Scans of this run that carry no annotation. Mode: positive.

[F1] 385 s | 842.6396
>50%: [784.586]
15-50%: [184.073]
<4%: [659.502 783.503]

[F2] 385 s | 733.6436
>50%: [184.074]
15-50%: [185.076]
4-15%: [125.001 186.078 715.607]

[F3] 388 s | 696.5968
>50%: [392.388 696.596]
15-50%: [264.271 581.548]
4-15%: [330.237 348.266 424.366 534.523]
<4%: [394.411 516.524]

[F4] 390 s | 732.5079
>50%: [184.074]
15-50%: [185.077]
<4%: [125.001 714.599]

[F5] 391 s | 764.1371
>50%: [184.074]
15-50%: [502.334]
4-15%: [166.064 185.084 480.335 579.541 601.526 742.556 742.592]
<4%: [124.998]

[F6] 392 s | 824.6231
>50%: [824.612]
15-50%: [184.073 766.575]
<4%: [185.077 186.078 544.348 766.534 822.003]

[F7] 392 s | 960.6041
>50%: [766.572]
15-50%: [184.074 960.593]

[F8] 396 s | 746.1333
>50%: [184.074]
4-15%: [125.000 185.076 743.238]
<4%: [744.595]

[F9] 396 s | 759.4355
>50%: [184.073]
4-15%: [185.078]
<4%: [125.000 186.080 757.170]

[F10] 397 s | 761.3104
>50%: [184.074]
4-15%: [125.000]
<4%: [86.098 185.077 758.175]

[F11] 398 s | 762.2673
>50%: [184.074]
15-50%: [185.076]
4-15%: [125.000]
<4%: [86.098 759.175]

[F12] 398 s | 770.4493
>50%: [184.073]
15-50%: [185.076 760.581 761.588 762.591]
4-15%: [186.077]
<4%: [125.001 768.125]

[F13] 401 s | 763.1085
>50%: [184.073]
15-50%: [185.077]
4-15%: [125.001 186.078]
<4%: [86.098 760.207 761.588]

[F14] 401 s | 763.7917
>50%: [184.074]
15-50%: [185.077 186.078]
4-15%: [187.081 761.174]
<4%: [125.000]

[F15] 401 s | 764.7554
>50%: [579.535]
15-50%: [184.073]
4-15%: [185.076 186.077]
<4%: [187.079]

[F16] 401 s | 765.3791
>50%: [579.541 580.536]
15-50%: [184.073]
4-15%: [184.091 185.074 186.075 579.582]
<4%: [187.089 327.293 340.287]

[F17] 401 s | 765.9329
>50%: [580.534]
15-50%: [184.073 185.077 186.077 579.543]
4-15%: [187.081]
<4%: [188.086 340.293 624.524 763.139]

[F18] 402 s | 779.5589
>50%: [779.564]
15-50%: [596.540]
4-15%: [385.279 478.334 504.349 610.519 636.551 638.569 720.530]
<4%: [478.259]

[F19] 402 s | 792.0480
>50%: [184.078]
15-50%: [185.086 578.518 732.489]

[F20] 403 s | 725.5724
>50%: [361.272 362.277 364.260]
15-50%: [365.264 584.511]
4-15%: [203.178 266.281 270.227 485.284 707.529]

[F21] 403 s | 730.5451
>50%: [184.072 589.515]
4-15%: [306.277 589.537 589.565]

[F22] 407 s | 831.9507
>50%: [184.073 648.575 772.565]
15-50%: [810.604 811.610]
4-15%: [185.071 527.353 773.525 810.583 828.998]

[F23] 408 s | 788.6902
>50%: [184.074]
15-50%: [185.077 186.078]
4-15%: [125.001 786.112]

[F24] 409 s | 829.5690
>50%: [829.578]
15-50%: [184.073 506.354]
4-15%: [687.436]
<4%: [124.999 526.339 688.271]

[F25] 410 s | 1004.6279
>50%: [810.601]
4-15%: [184.073 1004.633]

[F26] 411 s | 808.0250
>50%: [184.073]
15-50%: [786.605 787.604 788.614]
4-15%: [184.094 185.076 625.510 749.518]
<4%: [125.000 186.076]

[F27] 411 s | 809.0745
>50%: [184.073 625.515 749.511]
15-50%: [146.980 603.534]
4-15%: [125.000 465.233 786.598 788.622 806.041]

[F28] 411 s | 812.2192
>50%: [184.073]
15-50%: [185.076]
4-15%: [124.999]
<4%: [86.098 809.025]

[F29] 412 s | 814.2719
>50%: [184.073]
15-50%: [185.076]
4-15%: [125.000 186.079 502.329 811.013 812.619]
<4%: [86.099 604.545 811.604]

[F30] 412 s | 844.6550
>50%: [786.599]
15-50%: [184.073]
<4%: [836.610]

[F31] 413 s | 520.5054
>50%: [264.270 520.507]
15-50%: [236.236]
4-15%: [252.267 282.280 490.509 502.495]
<4%: [224.233 256.256]

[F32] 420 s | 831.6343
>50%: [831.627]
15-50%: [184.073 772.561]
4-15%: [185.077 648.566 653.560]
<4%: [186.076 629.552 772.528 829.003]

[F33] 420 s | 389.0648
>50%: [195.036]
15-50%: [116.968 371.056]
4-15%: [134.977 329.008]
<4%: [389.059]

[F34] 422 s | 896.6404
>50%: [896.650]
4-15%: [184.072 799.589 837.615 838.625]
<4%: [506.370 528.337 768.597 799.080 813.628]

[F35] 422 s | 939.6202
>50%: [745.589]
15-50%: [939.633]
4-15%: [184.073 744.570 744.597]
<4%: [604.546 834.626]

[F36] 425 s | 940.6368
>50%: [746.607]
15-50%: [940.644]
4-15%: [184.073]

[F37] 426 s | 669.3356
>50%: [264.268 669.333]
4-15%: [252.273 295.298]
<4%: [95.091 252.288 264.290]

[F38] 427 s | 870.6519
>50%: [812.616]
15-50%: [184.073]
4-15%: [812.660]
<4%: [811.539 811.596 840.611]

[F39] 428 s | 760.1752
>50%: [184.074]
4-15%: [125.000]
<4%: [86.099 741.624]

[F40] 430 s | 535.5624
>50%: [264.268 265.272]
15-50%: [517.518]
4-15%: [252.267 253.274 282.279 283.283]
<4%: [270.280 505.517 505.530]

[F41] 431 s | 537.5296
>50%: [265.272 537.536]
15-50%: [264.268 266.276 284.291]
4-15%: [267.281 283.278]

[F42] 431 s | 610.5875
>50%: [575.501 610.588]
15-50%: [59.066]
4-15%: [239.229 264.276]

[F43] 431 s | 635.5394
>50%: [635.544]
15-50%: [289.297]
4-15%: [307.301 617.527]
<4%: [129.069]

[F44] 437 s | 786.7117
>50%: [184.074]
15-50%: [185.076]
4-15%: [125.000 768.645 784.156]

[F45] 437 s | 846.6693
>50%: [184.073 788.615]
<4%: [526.333 843.949]

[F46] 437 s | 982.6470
>50%: [788.618]
15-50%: [982.646]
4-15%: [184.073]

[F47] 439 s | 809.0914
>50%: [625.569 749.567]
15-50%: [184.073 361.273 748.556]
4-15%: [294.317 392.288 625.509 628.612 667.561]

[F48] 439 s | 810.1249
>50%: [184.073 626.584]
15-50%: [750.564 750.606]
4-15%: [616.189 626.561 749.551]
<4%: [584.587]

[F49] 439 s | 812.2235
>50%: [184.074]
4-15%: [125.000 793.661]
<4%: [86.098]

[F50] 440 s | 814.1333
>50%: [184.074]
15-50%: [185.077]
4-15%: [186.078 795.668]
<4%: [125.001 811.113]

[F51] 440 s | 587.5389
>50%: [307.302]
15-50%: [569.522]
4-15%: [83.091]

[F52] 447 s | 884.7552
>50%: [884.757]
4-15%: [86.099 813.681 826.666]
<4%: [184.073 198.089 824.540 824.608 825.661 854.622]

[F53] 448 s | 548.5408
>50%: [548.537]
15-50%: [236.236 264.264 264.284 530.555]
4-15%: [224.229 252.263 264.302 521.759]

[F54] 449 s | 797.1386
>50%: [603.026 612.568 736.562 737.566]
15-50%: [184.073 612.535 613.582 794.093 795.616]
4-15%: [655.561]

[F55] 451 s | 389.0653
>50%: [195.036]
15-50%: [116.969 371.054]
4-15%: [134.979 389.065]
<4%: [152.990]

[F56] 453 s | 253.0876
>50%: [116.968 195.036]
15-50%: [59.064]
4-15%: [114.951 134.978 152.991 253.087]
<4%: [88.938]

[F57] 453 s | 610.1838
>50%: [355.069 610.184]
15-50%: [281.051]
4-15%: [221.083 266.999 400.983 415.048 489.050]
<4%: [147.065 575.504]

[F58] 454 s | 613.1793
>50%: [613.176]
15-50%: [356.068 357.071 358.073]
4-15%: [268.993 281.054 283.047 401.996 403.996 449.004]

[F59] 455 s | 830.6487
>50%: [830.661]
4-15%: [184.073 772.620]
<4%: [185.077 647.501 650.616 668.629 689.590 801.105 813.664]

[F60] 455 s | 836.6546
>50%: [836.666]
15-50%: [777.597]
4-15%: [184.072 653.604]
<4%: [631.620 652.596 653.553 776.597]

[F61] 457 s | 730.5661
>50%: [730.576]
15-50%: [339.288 392.294]
4-15%: [313.273 364.264 367.325 418.307 589.551 712.578 728.295]

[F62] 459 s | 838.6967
>50%: [184.075 779.603]
15-50%: [653.597 655.610 778.602 787.659]
4-15%: [125.000 654.605 761.514 835.965]

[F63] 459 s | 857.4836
>50%: [195.037 857.487]
4-15%: [184.077]
<4%: [116.966 799.675]

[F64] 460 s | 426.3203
>50%: [426.320]
15-50%: [162.946 264.268 417.313]
4-15%: [135.114 222.020 374.377 417.325]
<4%: [86.104 118.919]

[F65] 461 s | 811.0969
>50%: [626.581 627.589 751.583]
15-50%: [626.604 750.557 750.585]
4-15%: [184.074 587.594 751.619]
<4%: [604.599]

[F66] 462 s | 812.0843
>50%: [184.074 752.597]
15-50%: [628.586 751.579 782.633 787.666 788.665]
4-15%: [185.072 750.592]

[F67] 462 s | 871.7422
>50%: [813.685]
15-50%: [184.073]
4-15%: [812.569 871.732]

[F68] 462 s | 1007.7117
>50%: [813.686]
15-50%: [1007.713]
4-15%: [184.073]

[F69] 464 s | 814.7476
>50%: [184.074]
15-50%: [185.076]
4-15%: [796.678 812.102]
<4%: [125.000]

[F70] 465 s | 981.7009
>50%: [787.669]
15-50%: [184.073 981.702]
4-15%: [787.601]

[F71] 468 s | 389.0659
>50%: [195.036]
15-50%: [116.969 371.055]
4-15%: [134.979 389.065]
<4%: [152.988]

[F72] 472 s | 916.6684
>50%: [916.665]
4-15%: [184.074 877.676]
<4%: [104.110 185.076 819.642 856.574 856.622 857.585 877.778]

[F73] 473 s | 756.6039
>50%: [337.274 420.324]
15-50%: [615.573]
4-15%: [184.073 335.328 460.288 697.477]
<4%: [367.316 418.314 632.644]

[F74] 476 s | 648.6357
>50%: [630.618]
15-50%: [264.269 612.599]
4-15%: [282.278 351.285]
<4%: [252.265 336.182 648.641]

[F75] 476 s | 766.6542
>50%: [766.654]
4-15%: [184.074 236.241 264.269 586.591]
<4%: [574.588 580.552 581.536 588.622 604.605]

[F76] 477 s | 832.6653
>50%: [832.663]
15-50%: [184.073]
<4%: [125.000 361.275 472.349 649.508 691.606 773.500 783.669 801.685]

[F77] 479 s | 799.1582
>50%: [411.046 617.505]
15-50%: [217.018 605.080]
4-15%: [217.042 411.082 605.057 605.096]
<4%: [184.075 361.272]

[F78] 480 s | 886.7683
>50%: [886.774]
15-50%: [640.602 764.594]
4-15%: [86.099 815.702 823.665 827.604 828.696]
<4%: [198.088 703.601]

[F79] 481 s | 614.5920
>50%: [579.524]
4-15%: [313.273 314.277 315.281 339.290 340.294 341.296 578.521 597.541]

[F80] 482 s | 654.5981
>50%: [654.594]
4-15%: [59.064]
<4%: [60.084 339.297 619.353]

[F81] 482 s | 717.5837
>50%: [717.591]
15-50%: [184.074]
4-15%: [349.208]

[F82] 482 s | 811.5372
>50%: [617.514]
15-50%: [184.073 217.018 793.679 811.533]
4-15%: [262.252 263.257 617.171 631.621 752.587]

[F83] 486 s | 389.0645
>50%: [195.036]
15-50%: [116.969 371.054]
4-15%: [134.979 389.064]
<4%: [152.989]

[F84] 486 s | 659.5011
>50%: [659.494]
4-15%: [642.439]
<4%: [254.986 263.257 301.025 347.253]

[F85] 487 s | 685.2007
>50%: [685.201]
15-50%: [393.037 430.085 631.008]
4-15%: [341.021 342.015 355.076 356.070 429.094 454.976]

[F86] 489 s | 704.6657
>50%: [704.665]
4-15%: [59.066 184.071]
<4%: [59.075 262.264]

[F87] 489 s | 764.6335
>50%: [579.534]
15-50%: [764.624]
4-15%: [184.073 306.279 385.276 467.370 491.373 575.499]
<4%: [361.271 623.497]

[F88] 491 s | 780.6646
>50%: [780.671]
4-15%: [250.255 264.268 600.597 618.619 745.624]
<4%: [184.074 600.627 602.629 721.472]

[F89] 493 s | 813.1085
>50%: [184.074 619.014]
15-50%: [601.016 619.049 630.600]
4-15%: [343.198 630.630 632.633]

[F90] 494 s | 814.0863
>50%: [184.073]
15-50%: [184.088]
4-15%: [125.001]

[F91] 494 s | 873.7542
>50%: [815.699]
15-50%: [184.074 654.617 778.603 837.690]
4-15%: [797.687 814.577]
<4%: [652.544 654.488 813.627]

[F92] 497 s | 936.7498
>50%: [878.699]
15-50%: [936.750]
4-15%: [184.073]
<4%: [851.702]

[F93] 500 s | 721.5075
>50%: [721.498]
4-15%: [451.219 580.539]
<4%: [59.064]

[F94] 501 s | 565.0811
>50%: [371.055]
15-50%: [195.036]
4-15%: [116.969 310.999 329.007 565.083]
<4%: [268.952 353.046]

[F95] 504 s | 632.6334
>50%: [632.629]
15-50%: [264.269]
4-15%: [265.271 282.276 614.636]
<4%: [252.272 265.286 266.289 284.288 368.380]

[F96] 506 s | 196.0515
>50%: [116.968 117.972]
15-50%: [88.938]
4-15%: [89.942 92.934 113.949 114.954 115.955 135.983 154.978]

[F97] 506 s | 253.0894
>50%: [116.968 195.036]
15-50%: [59.064]
4-15%: [134.978 253.087]
<4%: [88.938 114.952 152.989]

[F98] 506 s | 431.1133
>50%: [195.036 237.082]
15-50%: [116.968]
4-15%: [431.111]
<4%: [134.978]

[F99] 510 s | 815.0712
>50%: [427.011 603.030 621.040 797.055]
15-50%: [815.071]
4-15%: [324.913 445.031 634.635 634.664 652.645]

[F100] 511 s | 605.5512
>50%: [605.551]
4-15%: [217.018 236.235 237.238 264.272 265.268 279.111 411.049 587.590]
<4%: [587.044]

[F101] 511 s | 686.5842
>50%: [686.592]
4-15%: [635.377]
<4%: [318.253 355.029 448.345 671.625]

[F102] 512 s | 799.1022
>50%: [217.018 411.046]
15-50%: [587.053 605.073]
4-15%: [781.072 799.091]
<4%: [393.037]

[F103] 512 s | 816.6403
>50%: [184.074 816.634]
15-50%: [195.037 757.525]
4-15%: [185.074 185.085 631.565]
<4%: [116.966 654.664 758.564]

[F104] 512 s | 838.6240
>50%: [644.594 838.635]
15-50%: [217.016 761.509 773.542 779.616]
4-15%: [655.616 778.632 791.556 825.167]

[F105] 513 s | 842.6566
>50%: [195.036]
4-15%: [116.972 184.073 630.623]
<4%: [134.977 185.082]

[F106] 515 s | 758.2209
>50%: [758.222]
4-15%: [281.051 341.018 355.069 415.033 429.089 503.107]
<4%: [147.067 207.032 221.083]

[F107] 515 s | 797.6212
>50%: [797.625]
4-15%: [184.075 423.420 497.374 498.390 524.390 578.526 737.421 737.447 737.481]

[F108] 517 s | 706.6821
>50%: [706.683]
4-15%: [59.065]
<4%: [333.276 339.291 385.347 580.365 630.604 648.610 689.567 689.601]

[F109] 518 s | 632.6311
>50%: [632.633]
15-50%: [266.283 614.618]
4-15%: [264.262 630.614]
<4%: [262.246 266.305 268.303 284.295 366.366]

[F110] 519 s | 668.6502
>50%: [668.654]
15-50%: [650.645]
4-15%: [632.635]
<4%: [264.272 282.276 300.291 318.304 633.585]

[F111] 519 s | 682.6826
>50%: [682.682]
15-50%: [59.063]
4-15%: [672.634]
<4%: [366.326]

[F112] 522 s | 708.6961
>50%: [708.694]
4-15%: [59.064 673.600]
<4%: [59.073]

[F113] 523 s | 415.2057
>50%: [195.038 303.105]
15-50%: [148.885 303.077]

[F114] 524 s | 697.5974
>50%: [369.353 370.354 582.538]
15-50%: [370.381 599.499]
4-15%: [215.182]
<4%: [81.075]

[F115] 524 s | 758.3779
>50%: [758.384]
15-50%: [184.075]
4-15%: [503.106]

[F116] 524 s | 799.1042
>50%: [217.018 411.046]
15-50%: [587.052 605.074]
4-15%: [781.083 799.099]
<4%: [393.036]

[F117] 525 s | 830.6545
>50%: [184.074 195.036]
15-50%: [771.500]
4-15%: [116.969 471.062 647.495 726.539 770.466]
<4%: [587.061 618.608]

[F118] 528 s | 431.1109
>50%: [195.036 237.083]
15-50%: [116.968]
4-15%: [134.978 431.113]

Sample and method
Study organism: Homo sapiens/Rattus norvegicus
Method: QTOF positive mode
Data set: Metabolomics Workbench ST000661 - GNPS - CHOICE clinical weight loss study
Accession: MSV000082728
